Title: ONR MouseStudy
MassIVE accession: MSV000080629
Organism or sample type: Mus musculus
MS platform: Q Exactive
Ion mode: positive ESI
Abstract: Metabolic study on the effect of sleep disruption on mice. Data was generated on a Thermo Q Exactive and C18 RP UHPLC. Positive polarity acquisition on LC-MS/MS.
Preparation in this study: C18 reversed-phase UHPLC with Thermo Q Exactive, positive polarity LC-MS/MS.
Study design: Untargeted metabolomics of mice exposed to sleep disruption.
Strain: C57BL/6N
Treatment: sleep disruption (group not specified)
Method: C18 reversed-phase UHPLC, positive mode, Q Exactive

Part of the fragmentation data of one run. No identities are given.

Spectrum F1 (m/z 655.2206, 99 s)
  52.020	4%
  61.978	4%
  65.062	4%
  78.052	5%
  91.927	8%
  97.969	5%
  174.874	7%
  205.047	100%
  206.051	8%
  249.071	6%
  489.089	7%
  493.164	22%
  555.045	6%
  606.702	6%
  655.219	42%

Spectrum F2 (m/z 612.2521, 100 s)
  81.034	4%
  85.029	13%
  115.039	4%
  116.938	4%
  123.044	4%
  139.959	4%
  140.068	9%
  151.039	28%
  161.908	4%
  165.055	100%
  166.058	8%
  174.169	4%
  193.049	6%
  211.059	5%
  225.075	7%
  289.072	7%
  342.246	4%
  355.136	18%
  395.130	22%
  464.971	5%

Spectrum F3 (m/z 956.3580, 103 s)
  95.049	2%
  123.044	2%
  151.039	49%
  152.042	3%
  161.060	3%
  165.055	100%
  166.058	8%
  193.049	9%
  193.086	3%
  207.065	4%
  211.060	6%
  225.076	43%
  226.079	4%
  243.086	8%

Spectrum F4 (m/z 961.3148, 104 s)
  67.069	2%
  80.887	2%
  85.029	2%
  157.841	2%
  185.042	4%
  203.052	56%
  233.041	18%
  242.813	2%
  247.058	18%
  248.060	2%
  249.074	4%
  265.068	100%
  266.071	14%
  395.135	3%
  427.121	76%
  428.123	9%
  589.174	53%
  590.179	13%
  624.046	3%

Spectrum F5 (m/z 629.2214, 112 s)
  57.994	4%
  106.889	4%
  133.003	4%
  137.060	5%
  140.068	5%
  148.023	4%
  175.037	88%
  175.075	5%
  176.040	9%
  209.183	4%
  249.074	6%
  385.124	5%
  399.142	8%
  462.217	4%
  546.119	4%
  560.127	5%
  629.221	100%

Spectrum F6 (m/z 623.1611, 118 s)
  85.029	3%
  98.975	12%
  128.986	4%
  131.049	15%
  137.060	4%
  140.068	9%
  146.073	21%
  146.997	4%
  161.096	44%
  163.075	5%
  165.054	3%
  189.090	14%
  201.007	10%
  205.047	13%
  213.043	4%
  219.018	100%
  220.021	5%
  222.020	12%
  235.029	4%
  237.028	87%
  237.050	3%
  253.040	3%
  279.120	4%
  291.053	3%
  324.050	4%
  337.059	3%
  339.076	21%
  357.087	22%
  358.089	4%
  367.078	3%
  385.093	4%
  397.083	12%
  415.105	6%
  433.117	11%
  474.833	3%
  577.157	17%

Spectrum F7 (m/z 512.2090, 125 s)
  62.936	5%
  131.049	15%
  137.060	87%
  138.063	7%
  138.178	6%
  140.068	34%
  151.039	7%
  151.076	10%
  161.060	13%
  163.039	9%
  163.075	13%
  167.070	10%
  195.064	6%
  221.059	8%
  265.086	44%
  285.111	65%
  286.115	9%
  297.112	100%
  298.115	24%
  303.121	11%
  315.121	15%
  351.105	33%
  423.687	6%

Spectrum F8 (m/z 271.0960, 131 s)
  71.049	3%
  79.054	2%
  84.959	7%
  91.054	10%
  95.049	4%
  109.065	2%
  119.049	15%
  121.064	9%
  137.060	13%
  147.044	3%
  149.059	3%
  151.074	2%
  153.070	14%
  155.086	12%
  165.070	49%
  166.073	8%
  169.064	3%
  175.074	2%
  181.050	3%
  181.064	9%
  183.081	56%
  184.084	4%
  192.910	3%
  193.063	20%
  196.050	3%
  211.075	55%
  212.079	14%
  221.060	18%
  222.063	3%
  225.091	3%
  228.077	3%
  239.071	12%
  240.077	3%
  242.092	4%
  243.099	10%
  271.095	100%

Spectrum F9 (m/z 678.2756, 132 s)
  74.097	8%
  137.060	52%
  138.063	3%
  140.068	100%
  141.072	12%
  161.059	3%
  265.086	3%
  285.111	7%
  297.110	3%
  421.166	4%
  433.164	6%

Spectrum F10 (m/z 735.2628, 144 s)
  107.049	6%
  121.065	3%
  137.060	10%
  140.068	15%
  151.039	3%
  165.055	13%
  167.070	2%
  175.036	100%
  176.040	9%
  181.049	7%
  189.052	10%
  219.063	10%
  371.111	2%
  385.128	15%
  386.130	3%
  399.141	12%
  735.261	27%

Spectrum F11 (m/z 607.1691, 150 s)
  91.924	7%
  91.929	5%
  98.975	6%
  131.049	18%
  137.060	32%
  140.068	11%
  147.044	5%
  153.055	9%
  163.075	8%
  165.055	7%
  181.049	8%
  183.065	8%
  197.006	5%
  219.017	39%
  237.028	27%
  369.100	27%
  372.089	34%
  384.084	5%
  387.111	100%
  388.114	11%
  390.098	27%
  399.111	19%
  405.121	25%
  406.126	8%
  412.787	5%
  417.121	42%
  435.135	6%
  531.153	53%
  532.154	18%
  561.165	22%

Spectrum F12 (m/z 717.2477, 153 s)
  137.059	3%
  140.068	40%
  146.034	3%
  163.039	2%
  175.037	48%
  176.040	3%
  205.047	54%
  206.050	3%
  245.077	2%
  279.084	5%
  294.086	20%
  295.090	3%
  325.104	100%
  326.108	16%
  415.137	39%
  416.138	7%
  717.256	16%

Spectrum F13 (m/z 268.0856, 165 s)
  97.028	3%
  105.033	19%
  171.033	6%
  189.043	4%
  209.048	6%
  227.059	49%
  228.063	5%
  245.069	100%
  246.073	11%
  263.080	43%
  264.083	5%

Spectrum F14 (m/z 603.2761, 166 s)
  121.064	3%
  137.060	12%
  151.039	3%
  167.070	4%
  177.054	6%
  227.059	18%
  245.070	83%
  246.073	10%
  263.080	47%
  264.083	5%
  415.164	100%
  416.166	18%

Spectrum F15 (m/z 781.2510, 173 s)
  105.070	12%
  115.054	2%
  121.064	3%
  133.065	26%
  134.068	3%
  137.060	4%
  161.060	100%
  162.063	11%
  167.070	2%
  181.050	3%
  184.049	6%
  185.057	3%
  193.086	40%
  194.089	4%
  203.053	23%
  215.068	17%
  233.042	8%
  247.058	8%
  249.073	3%
  265.068	42%
  266.071	5%
  427.121	38%
  428.126	6%
  447.163	3%

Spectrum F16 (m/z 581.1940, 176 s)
  107.049	15%
  137.060	6%
  147.044	4%
  151.039	4%
  159.042	6%
  165.055	8%
  167.070	10%
  177.055	3%
  181.050	100%
  182.053	9%
  206.055	9%
  207.065	4%
  257.080	5%
  307.096	6%

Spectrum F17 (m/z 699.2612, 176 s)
  121.065	3%
  137.060	13%
  139.039	8%
  140.068	11%
  151.039	11%
  151.076	4%
  161.060	4%
  163.075	4%
  165.055	72%
  166.058	6%
  167.070	5%
  175.075	3%
  177.054	4%
  205.047	100%
  206.051	8%
  207.066	3%
  474.146	3%

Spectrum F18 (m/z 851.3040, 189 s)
  121.065	100%
  122.068	5%
  131.049	2%
  137.060	12%
  163.039	3%
  165.055	9%
  165.091	13%
  167.070	10%
  175.037	13%
  181.049	4%
  191.070	3%
  205.047	58%
  206.051	10%
  218.055	2%
  232.070	3%
  385.126	3%
  401.122	3%
  429.151	2%
  441.148	2%
  471.163	2%

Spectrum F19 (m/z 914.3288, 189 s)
  95.049	2%
  121.065	40%
  122.068	3%
  151.039	10%
  165.055	100%
  166.058	8%
  175.039	4%
  207.065	3%
  313.106	5%
  477.153	3%

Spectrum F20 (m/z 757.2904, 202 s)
  50.924	5%
  91.925	11%
  94.120	8%
  121.029	11%
  131.049	9%
  137.060	46%
  140.068	10%
  151.039	13%
  152.980	8%
  165.055	16%
  167.071	27%
  177.056	13%
  181.050	9%
  187.076	9%
  191.071	9%
  205.049	10%
  209.081	10%
  224.900	8%
  323.091	97%
  324.096	11%
  325.103	10%
  335.123	7%
  355.118	100%
  356.121	36%
  375.214	14%
  385.127	11%
  389.194	34%
  405.225	46%
  669.225	8%
  757.280	49%

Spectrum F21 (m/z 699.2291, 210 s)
  95.049	6%
  121.028	5%
  121.065	49%
  122.068	4%
  123.044	3%
  137.060	2%
  151.039	36%
  152.042	2%
  165.055	100%
  166.058	8%
  175.039	5%
  177.054	2%
  181.049	2%
  193.049	4%
  271.096	2%
  295.079	3%
  477.155	3%
  495.164	4%
  561.211	2%

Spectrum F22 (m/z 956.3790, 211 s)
  95.049	3%
  121.065	43%
  122.068	3%
  151.039	13%
  165.055	100%
  166.058	9%
  175.039	4%
  193.049	4%
  207.065	5%
  225.075	3%
  313.107	5%
  477.155	4%
  519.163	3%

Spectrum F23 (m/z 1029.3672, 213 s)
  70.066	5%
  91.927	7%
  107.049	4%
  121.028	11%
  121.065	5%
  137.060	13%
  149.061	3%
  165.055	10%
  167.071	28%
  168.074	4%
  175.037	100%
  175.076	3%
  176.040	6%
  177.055	5%
  181.049	7%
  191.071	6%
  193.087	4%
  205.047	31%
  206.050	4%
  207.065	13%
  209.081	4%
  219.064	6%
  237.165	3%
  308.378	3%
  343.990	3%
  385.125	13%
  399.142	17%
  484.287	3%
  649.229	5%

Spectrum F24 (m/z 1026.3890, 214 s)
  107.049	18%
  121.028	53%
  121.065	7%
  137.060	13%
  149.060	7%
  161.060	11%
  163.039	13%
  167.070	100%
  175.075	7%
  177.055	14%
  179.070	7%
  181.049	36%
  191.070	18%
  193.086	8%
  195.065	21%
  203.070	8%
  205.047	18%
  205.086	8%
  207.065	15%
  209.081	19%
  217.086	14%
  219.065	7%
  233.081	14%
  234.088	14%
  235.096	17%
  245.081	11%
  263.090	15%
  345.133	9%
  367.117	8%
  383.149	8%
  387.143	10%
  397.128	9%
  399.143	15%
  415.138	15%
  416.145	9%
  417.155	18%

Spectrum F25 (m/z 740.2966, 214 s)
  121.028	18%
  121.065	3%
  131.049	4%
  137.060	100%
  138.063	7%
  161.060	3%
  163.075	3%
  167.070	9%
  175.075	3%
  181.050	6%
  191.070	3%
  201.054	4%
  203.070	3%
  207.065	6%
  233.081	4%
  235.096	8%
  251.092	4%
  263.090	10%
  307.093	2%
  309.112	3%
  337.107	8%
  369.133	7%
  381.131	23%
  382.137	5%
  387.143	32%
  388.147	7%

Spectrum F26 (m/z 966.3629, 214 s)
  107.049	20%
  121.028	57%
  131.049	12%
  133.029	12%
  137.060	70%
  147.044	12%
  149.060	6%
  151.075	11%
  161.060	6%
  163.075	11%
  165.055	6%
  167.070	100%
  175.075	17%
  177.055	11%
  181.049	30%
  195.065	18%
  203.071	10%
  205.046	14%
  219.065	11%
  233.081	21%
  234.088	19%
  235.096	26%
  245.081	13%
  263.091	6%
  277.085	6%
  297.112	11%
  315.122	27%
  355.117	10%
  369.135	11%
  387.144	15%
  399.142	13%
  415.139	17%
  416.146	6%
  417.153	17%
  565.207	12%
  607.214	5%

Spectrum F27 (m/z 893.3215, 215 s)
  105.033	2%
  121.028	4%
  121.065	9%
  131.049	4%
  137.060	15%
  151.039	5%
  151.075	2%
  161.060	4%
  165.055	25%
  167.070	6%
  175.076	4%
  177.054	4%
  181.049	2%
  191.070	4%
  205.047	100%
  206.051	7%
  218.055	2%
  232.070	2%
  249.074	5%
  297.110	2%
  459.161	4%

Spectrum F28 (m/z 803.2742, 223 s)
  69.038	4%
  107.049	8%
  117.980	5%
  118.936	5%
  121.028	21%
  121.064	11%
  131.049	10%
  137.060	36%
  153.055	9%
  163.075	6%
  167.070	72%
  173.060	8%
  175.037	11%
  177.054	22%
  179.070	6%
  181.050	38%
  191.069	12%
  193.086	8%
  201.214	6%
  205.047	100%
  207.065	49%
  208.069	6%
  209.081	9%
  219.063	6%
  233.080	12%
  256.070	6%
  283.098	6%
  323.090	7%
  367.118	7%
  385.126	10%
  426.818	5%
  462.972	6%
  577.174	6%
  581.200	11%
  609.193	7%
  641.226	9%

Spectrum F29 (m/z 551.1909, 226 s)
  105.033	3%
  107.049	2%
  121.065	39%
  122.068	3%
  131.049	13%
  137.060	9%
  147.044	2%
  151.039	7%
  153.054	2%
  161.060	3%
  162.067	2%
  163.075	8%
  165.055	100%
  166.058	9%
  167.071	4%
  177.055	3%
  179.032	3%
  203.070	3%
  205.049	5%
  249.054	3%
  265.086	2%
  293.079	4%
  297.075	2%
  305.079	2%
  307.095	5%
  325.106	6%
  335.092	4%
  337.107	3%
  338.111	2%
  341.100	4%
  353.103	6%
  477.159	4%

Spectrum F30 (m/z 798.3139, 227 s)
  95.049	3%
  121.028	2%
  121.065	62%
  122.068	4%
  137.060	2%
  151.039	10%
  165.055	100%
  166.058	8%
  167.070	6%
  175.038	4%
  181.050	5%
  193.049	4%
  207.065	6%
  225.076	2%
  239.091	3%
  415.137	3%
  477.155	2%

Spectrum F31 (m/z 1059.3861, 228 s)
  91.054	3%
  121.028	7%
  131.049	3%
  137.060	21%
  161.059	4%
  163.074	4%
  167.070	18%
  175.037	52%
  179.070	4%
  181.049	7%
  205.047	100%
  206.051	7%
  207.065	35%
  209.080	4%
  218.055	18%
  219.063	5%
  231.009	4%
  232.072	5%
  245.078	4%
  249.074	12%
  314.116	3%
  359.200	4%
  375.212	7%
  415.137	17%
  427.135	4%
  429.152	13%
  649.220	4%
  682.997	3%

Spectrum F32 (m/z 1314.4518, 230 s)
  95.049	3%
  121.065	34%
  123.044	2%
  151.039	16%
  165.055	100%
  166.058	5%
  175.039	3%
  193.049	5%
  205.047	3%
  207.065	3%
  225.075	4%
  313.105	3%
  477.155	3%
  519.165	3%

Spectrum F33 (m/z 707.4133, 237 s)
  137.060	2%
  297.185	2%
  315.194	2%
  337.177	11%
  338.180	7%
  355.188	20%
  355.245	5%
  356.192	12%
  357.203	14%
  358.207	2%
  373.199	17%
  374.202	18%
  375.215	100%
  376.219	17%

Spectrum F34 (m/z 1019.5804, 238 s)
  167.070	4%
  337.177	47%
  338.181	15%
  355.188	100%
  356.191	34%
  357.201	11%
  358.206	4%

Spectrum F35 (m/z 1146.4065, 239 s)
  107.049	12%
  121.028	100%
  122.032	5%
  137.060	19%
  151.039	4%
  161.059	5%
  163.075	10%
  167.070	87%
  173.060	4%
  175.075	4%
  177.054	6%
  181.049	22%
  191.070	16%
  193.086	6%
  195.065	29%
  203.071	4%
  205.086	5%
  207.065	29%
  209.081	17%
  217.085	5%
  219.066	4%
  233.081	11%
  234.088	15%
  235.096	12%
  245.081	10%
  325.108	4%
  337.107	5%
  345.094	5%
  345.133	4%
  367.117	4%
  369.135	5%
  397.126	4%
  399.145	6%
  415.137	17%
  416.146	11%
  417.155	12%

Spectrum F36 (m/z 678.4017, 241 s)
  185.096	8%
  203.107	17%
  204.110	2%
  313.179	32%
  314.183	6%
  331.190	100%
  332.193	19%
  347.183	3%
  349.199	20%

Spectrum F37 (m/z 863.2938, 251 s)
  121.028	4%
  137.060	7%
  161.061	2%
  167.070	2%
  191.070	4%
  215.070	2%
  261.091	6%
  264.078	2%
  277.085	2%
  278.093	4%
  289.085	14%
  290.090	4%
  292.073	4%
  305.081	4%
  307.096	17%
  308.102	5%
  317.081	8%
  327.122	8%
  335.091	100%
  336.095	25%
  337.105	4%
  339.121	4%
  340.131	5%
  351.122	4%
  367.117	43%
  368.119	9%

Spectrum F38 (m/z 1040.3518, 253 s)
  70.065	4%
  87.906	4%
  121.028	37%
  137.060	6%
  167.070	8%
  207.065	4%
  230.275	4%
  248.083	5%
  306.088	5%
  307.098	6%
  317.081	7%
  321.112	9%
  329.100	5%
  349.107	30%
  350.113	9%
  366.105	5%
  367.119	6%
  381.133	100%
  382.138	9%
  399.141	8%
  519.164	20%
  866.716	5%

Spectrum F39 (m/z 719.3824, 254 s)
  91.054	3%
  97.101	3%
  107.085	4%
  121.028	25%
  121.064	4%
  123.080	4%
  137.060	14%
  140.068	6%
  145.102	4%
  147.044	4%
  161.060	3%
  163.111	3%
  167.070	5%
  167.106	3%
  187.111	3%
  253.302	3%
  315.194	4%
  317.210	4%
  335.092	7%
  337.107	18%
  339.122	7%
  339.251	7%
  349.198	6%
  353.176	22%
  353.228	26%
  354.175	11%
  354.231	3%
  355.191	10%
  367.118	21%
  369.133	15%
  370.206	5%
  371.183	100%
  372.186	27%
  373.198	31%
  389.193	18%
  505.148	4%

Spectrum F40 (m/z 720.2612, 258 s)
  121.028	7%
  137.060	3%
  261.091	5%
  278.094	3%
  289.085	12%
  293.079	3%
  305.081	3%
  306.087	3%
  307.096	10%
  308.100	4%
  317.081	7%
  318.087	4%
  319.098	2%
  335.091	100%
  336.094	20%
  337.106	3%
  349.107	3%
  367.118	66%
  368.121	17%
  373.199	4%
